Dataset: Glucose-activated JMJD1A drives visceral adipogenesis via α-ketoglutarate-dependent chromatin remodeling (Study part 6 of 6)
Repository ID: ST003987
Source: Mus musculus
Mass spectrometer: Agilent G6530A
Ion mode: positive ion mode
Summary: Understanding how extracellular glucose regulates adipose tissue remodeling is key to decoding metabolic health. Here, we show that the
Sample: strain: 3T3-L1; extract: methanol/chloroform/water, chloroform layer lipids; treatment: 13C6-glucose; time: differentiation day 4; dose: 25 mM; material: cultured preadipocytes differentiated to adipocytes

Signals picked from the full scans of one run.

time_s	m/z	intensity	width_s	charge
514	125.098	2.3e2	11	-
515	808.514	4.6e2	9	-
515	798.558	4.3e2	9	1
515	665.493	3.3e2	7	-
515	174.129	3.2e2	15	-
516	861.538	3.8e2	9	-
516	111.117	3.8e2	10	-
516	107.069	3.0e2	8	-
516	209.200	2.5e2	39	-
516	253.186	2.2e2	7	-
516	822.532	7.3e2	11	1
516	187.130	6.7e2	9	-
516	311.311	4.6e2	22	-
516	909.548	2.8e2	5	-
516	678.502	2.6e2	5	-
517	102.127	4.0e2	15	-
517	784.515	3.7e2	12	-
517	404.233	3.3e2	18	-
517	824.559	2.8e2	8	-
517	300.287	2.5e2	20	-
517	269.217	5.0e2	26	-
517	587.503	4.0e2	10	-
517	1181.742	3.1e2	7	1
517	441.357	2.4e2	8	-
518	774.529	7.5e2	13	-
518	354.372	5.0e2	3	-
518	296.243	4.2e2	46	-
518	728.599	3.6e2	7	-
518	415.305	2.7e2	11	-
518	101.068	2.6e2	8	-
519	824.547	4.1e2	3	-
519	283.295	3.9e2	11	-
519	603.523	3.3e2	8	-
519	396.351	3.2e2	15	-
519	237.178	3.1e2	15	-
519	834.526	7.6e2	8	-
519	762.537	5.6e2	5	-
519	726.504	5.2e2	14	-
519	280.159	4.9e2	5	-
519	337.343	3.1e2	5	-
519	324.235	2.4e2	24	-
519	272.259	2.3e2	10	-
519	112.076	2.2e2	17	-
520	810.525	7.2e2	13	-
520	401.290	4.6e2	39	-
520	775.532	3.8e2	11	-
520	848.545	3.1e2	7	-
520	720.539	2.7e2	7	-
520	763.521	2.6e2	7	-
520	241.218	2.4e2	8	-
521	786.526	4.2e2	14	1
521	849.551	3.1e2	9	-
521	714.512	3.1e2	7	1
521	800.561	2.8e2	6	-
521	269.215	6.1e2	19	-
521	776.542	3.2e2	5	-
521	163.133	2.8e2	20	-
521	114.108	2.6e2	15	-
521	660.458	2.6e2	9	-
521	722.528	2.4e2	5	-
522	488.394	5.5e2	5	1
522	811.530	3.9e2	10	-
522	283.265	3.3e2	6	-
523	873.545	3.2e2	7	1
523	127.111	2.6e2	12	-
523	341.298	2.5e2	13	-
523	111.050	2.2e2	9	-
523	727.509	2.2e2	11	-
524	130.051	2.5e2	18	-
524	425.363	2.5e2	8	-
524	282.280	2.2e2	15	-
524	324.229	2.2e2	5	-
525	824.542	4.2e2	13	-
525	324.238	2.4e2	9	-
525	924.010	2.7e2	59	-
525	188.127	2.1e2	5	-
526	837.546	6.6e2	10	1
526	117.093	3.4e2	7	-
526	775.539	2.9e2	6	-
526	125.070	2.2e2	28	-
527	174.126	3.5e2	16	-
527	798.541	2.5e2	9	-
527	861.546	2.3e2	9	-
527	168.124	2.2e2	23	-
527	551.502	6.1e2	12	-
527	105.069	2.7e2	15	-
527	599.505	2.4e2	4	1
527	639.533	2.3e2	9	1
527	740.521	2.2e2	17	-
528	225.134	4.0e2	12	-
528	185.117	2.2e2	7	-
529	207.161	3.2e2	15	-
529	248.165	2.9e2	12	-
529	139.120	2.2e2	17	-
529	611.537	7.2e2	9	1
529	155.109	2.9e2	13	-
529	400.348	2.8e2	13	-
529	298.311	2.7e2	7	-
530	420.233	3.6e2	13	-
531	168.036	2.8e2	14	-
531	775.587	2.5e2	5	-
532	863.559	5.6e2	10	1
532	393.290	3.8e2	17	-
532	127.085	2.7e2	8	-
532	1625.073	2.6e2	7	1
533	241.214	2.6e2	5	-
533	1625.054	2.2e2	6	-
533	738.562	3.4e2	6	-
533	280.160	3.4e2	11	-
533	207.160	3.2e2	13	-
533	731.533	2.3e2	8	-
534	324.233	2.2e2	13	-
535	172.144	4.2e2	4	-
535	237.183	3.1e2	12	-
535	163.135	2.7e2	8	-
535	654.548	2.6e2	3	-
536	255.232	3.7e2	41	-
537	100.112	4.3e2	5	-
537	1405.067	2.3e2	4	1
537	674.475	4.4e2	7	-
538	677.555	5.1e2	5	-
538	651.535	5.0e2	11	-
538	205.141	2.2e2	17	-
538	726.509	2.2e2	7	-
539	269.211	3.7e2	7	-
539	226.200	3.7e2	14	-
539	155.107	2.4e2	11	-
539	117.095	2.3e2	9	-
539	172.147	4.6e2	31	-
539	686.474	2.8e2	6	-
540	591.532	7.7e2	11	1
540	285.282	3.5e2	4	-
540	498.448	3.4e2	5	-
540	616.536	2.6e2	11	-
540	472.433	2.2e2	9	-
541	111.090	3.3e2	21	-
541	362.341	2.8e2	46	-
541	365.359	4.3e2	14	-
541	802.557	2.6e2	10	-
541	101.069	2.6e2	8	-
541	913.573	2.6e2	11	-
541	225.131	2.5e2	14	-
541	722.573	2.5e2	9	-
542	813.544	7.1e2	11	-
542	340.354	5.7e2	7	-
542	269.282	3.2e2	9	-
543	851.559	2.5e2	11	-
543	341.301	2.2e2	3	-
543	615.535	5.3e2	13	-
544	1419.078	3.1e2	5	1
544	214.218	2.3e2	8	-
545	732.082	4.8e2	8	3
545	731.251	3.5e2	5	-
545	732.311	6.2e2	5	-
545	732.225	5.0e2	5	-
545	732.914	4.0e2	5	2
545	1466.030	3.5e2	7	1
546	732.252	5.2e2	5	-
546	731.202	4.0e2	7	-
546	850.557	3.4e2	13	-
546	731.079	2.9e2	5	-
546	1471.545	2.4e2	5	-
546	188.130	2.3e2	23	-
546	1391.998	2.2e2	5	1
547	766.540	6.4e2	7	1
547	742.536	6.4e2	19	1
547	732.185	4.8e2	5	-
547	735.545	2.5e2	5	-
547	1450.090	3.8e2	5	-
548	365.355	4.2e2	5	-
548	122.096	3.2e2	47	-
548	311.313	3.1e2	3	-
548	826.556	2.5e2	15	1
548	1484.065	2.3e2	7	1
548	924.017	2.2e2	6	-
549	752.519	4.5e2	10	-
549	163.130	2.5e2	8	-
549	743.530	2.2e2	5	-
549	308.294	6.2e2	7	-
549	1484.051	2.2e2	7	-
550	188.130	2.3e2	23	-
550	114.106	2.3e2	13	-
551	367.371	2.7e2	8	-
551	105.064	2.3e2	4	-
551	393.288	2.3e2	13	-
551	716.524	8.1e2	7	-
551	187.129	7.7e2	21	-
551	311.307	3.4e2	3	-
551	261.149	3.2e2	5	-
551	109.100	2.6e2	16	-
551	420.231	2.3e2	6	-
553	107.071	2.4e2	13	-
553	924.009	2.4e2	54	-
553	715.570	7.7e2	8	-
553	237.179	2.4e2	9	-
554	111.092	3.0e2	13	-
555	1522.076	2.6e2	7	1
555	226.196	2.3e2	6	-
555	547.470	4.9e2	7	1
555	387.277	2.7e2	7	-
555	109.075	2.5e2	5	-
556	750.560	4.6e2	5	1
557	129.101	6.2e2	40	-
557	1498.074	4.2e2	6	1
557	712.489	4.2e2	11	-
557	401.292	3.2e2	10	-
558	1474.069	6.2e2	6	1
558	101.109	5.6e2	29	-
558	1391.053	5.1e2	6	1
558	144.104	2.4e2	5	-
558	125.070	2.4e2	7	-
559	109.070	2.2e2	5	-
559	315.252	7.4e2	6	-
559	139.112	4.1e2	7	-
559	472.432	3.8e2	9	-
559	297.244	2.7e2	12	-
559	111.088	2.5e2	19	-
560	121.100	3.0e2	5	-
560	1434.099	2.9e2	5	1
560	889.578	2.9e2	14	1
560	655.557	2.4e2	4	-
561	1459.108	4.7e2	5	1
561	101.066	2.8e2	9	-
561	241.213	2.3e2	21	-
561	111.046	2.2e2	4	-
561	1483.098	2.9e2	9	1
561	704.921	2.2e2	5	-
562	1424.068	5.1e2	4	1
562	296.243	4.2e2	34	-
562	691.539	3.7e2	3	-
562	1433.093	3.4e2	9	-
562	655.567	3.2e2	13	-
562	283.262	2.2e2	4	-
563	237.180	2.7e2	13	-
563	1462.083	6.1e2	6	1
563	372.252	5.4e2	5	-
563	311.311	4.1e2	17	-
563	778.588	3.2e2	8	-
564	1462.073	5.5e2	8	1
564	209.201	2.9e2	5	-
564	1465.059	2.6e2	9	1
565	343.287	6.5e2	11	-
565	184.072	4.3e2	11	-
565	299.221	3.7e2	13	-
565	168.035	2.7e2	5	-
565	854.569	2.6e2	7	1
565	1468.042	2.4e2	5	1
565	128.151	5.0e2	12	-
565	607.556	3.3e2	15	-
565	419.315	2.5e2	5	-
565	139.116	2.3e2	8	-
566	1488.087	6.9e2	7	1
566	1486.075	4.7e2	9	1
566	282.276	2.8e2	10	-
567	776.576	6.5e2	6	-
567	631.560	4.9e2	19	-
568	698.552	4.6e2	8	-
568	269.216	4.2e2	21	-
568	115.078	2.8e2	6	-
569	269.212	3.2e2	5	-
569	280.160	2.9e2	7	-
569	111.087	2.4e2	3	-
569	372.257	6.1e2	10	1
569	456.400	5.2e2	5	-
569	830.568	3.0e2	7	1
569	678.542	2.7e2	7	1
569	163.133	2.7e2	14	-
569	101.065	2.6e2	5	-
570	127.077	7.9e2	12	-
570	261.149	3.7e2	9	-
570	564.428	3.5e2	6	1
570	1512.088	2.8e2	5	1
570	111.118	2.2e2	5	-
571	366.371	6.1e2	19	-
571	109.067	5.8e2	9	-
571	784.572	3.3e2	13	-
571	308.294	2.3e2	5	-
571	107.070	2.3e2	15	-
572	818.568	4.0e2	7	-
572	172.146	3.8e2	7	-
572	209.197	3.6e2	5	-
572	841.576	3.5e2	15	1
572	1522.092	3.2e2	6	1
572	111.091	2.8e2	4	-
572	404.235	2.6e2	21	-
572	1446.046	2.4e2	11	1
573	805.575	4.4e2	11	-
573	1436.091	3.2e2	6	-
573	754.534	3.8e2	9	1
575	731.594	4.4e2	5	-
575	735.932	2.6e2	4	-
575	1461.121	2.4e2	9	-
575	1434.048	7.6e2	7	1
575	750.505	3.1e2	6	-
576	163.135	2.6e2	4	-
577	735.212	7.8e2	7	-
577	1436.067	3.6e2	6	-
577	296.239	3.0e2	7	-
577	1496.059	2.8e2	11	1
577	664.489	2.7e2	9	-
577	735.984	2.6e2	7	-
577	109.100	2.6e2	15	-
577	794.569	6.6e2	11	1
577	1436.054	4.0e2	8	-
577	735.948	4.0e2	5	-
577	1466.658	2.2e2	3	1
578	737.570	5.1e2	10	-
579	1437.107	3.7e2	7	-
579	207.158	2.4e2	5	-
579	130.088	2.7e2	3	-
580	731.538	5.2e2	11	-
581	225.131	2.3e2	10	-
581	672.495	4.2e2	10	1
581	726.505	4.1e2	7	1
581	225.136	2.6e2	7	-
582	1454.091	3.1e2	12	-
583	707.546	5.1e2	3	-
583	237.182	2.5e2	9	-
584	741.525	4.3e2	7	-
584	816.572	2.5e2	8	-
585	776.525	2.5e2	3	-
585	1520.134	3.6e2	7	1
585	758.942	2.9e2	9	-
586	760.938	2.5e2	6	-
586	241.213	2.3e2	7	-
586	448.293	2.2e2	9	-
586	793.612	6.6e2	9	-
586	780.545	3.6e2	8	-
586	107.069	3.0e2	9	-
586	428.384	2.8e2	11	-
586	760.417	2.6e2	5	-
586	760.360	2.6e2	9	2
587	1411.044	2.9e2	9	1
587	1522.094	2.3e2	7	-
587	761.193	2.3e2	5	-
588	693.515	5.1e2	7	-
588	419.316	2.7e2	13	-
588	255.233	2.4e2	6	-
588	1564.125	5.4e2	9	1
588	111.089	4.1e2	22	-
588	105.068	2.7e2	7	-
588	155.109	2.2e2	14	-
589	311.315	4.2e2	11	-
589	127.082	3.0e2	41	-
589	115.076	2.9e2	5	-
589	248.164	2.8e2	19	-
589	448.285	2.2e2	23	-
590	187.129	5.6e2	50	-
590	549.486	4.7e2	13	-
590	1410.047	4.0e2	7	-
590	269.211	4.4e2	7	-
590	172.148	4.3e2	5	-
590	401.289	3.2e2	6	-
590	439.375	2.8e2	17	-
590	393.291	2.5e2	21	-
590	854.062	2.5e2	16	-
590	756.557	2.4e2	6	-
591	280.161	3.0e2	32	-
591	255.229	2.2e2	7	-
592	714.520	2.7e2	5	1
592	1503.104	2.6e2	5	-
592	429.374	2.3e2	5	-
592	114.105	2.2e2	9	-
592	387.275	4.8e2	23	-
592	1472.062	3.5e2	7	1
592	112.076	2.9e2	15	-
592	185.116	2.8e2	31	-
593	661.502	3.1e2	7	-
593	728.532	3.0e2	9	-
593	225.132	2.7e2	9	-
593	142.122	2.6e2	13	-
593	109.102	2.5e2	20	-
593	491.458	2.4e2	4	-
594	372.257	7.4e2	17	1
594	818.622	6.5e2	10	1
594	752.527	5.4e2	18	1
594	436.341	4.1e2	21	1
594	109.075	2.5e2	5	-
594	261.149	2.2e2	21	-
594	731.552	4.9e2	10	-
594	472.432	2.3e2	17	-
594	742.567	2.3e2	4	-
594	127.083	2.3e2	7	-
594	820.605	2.2e2	10	-
595	660.494	7.5e2	5	1
595	1406.016	4.4e2	7	1
595	155.072	3.4e2	15	-
596	780.604	7.9e2	6	1
596	1498.078	4.0e2	8	1
596	810.675	2.8e2	6	-
596	491.453	2.3e2	5	-
596	1264.824	2.3e2	6	-
596	767.571	4.8e2	5	-
596	751.570	2.6e2	13	-
596	1436.053	2.4e2	13	1
596	393.286	2.2e2	18	-
597	575.501	4.8e2	10	-
597	209.201	2.7e2	3	-
597	410.433	2.2e2	6	-
598	1528.122	4.7e2	7	1
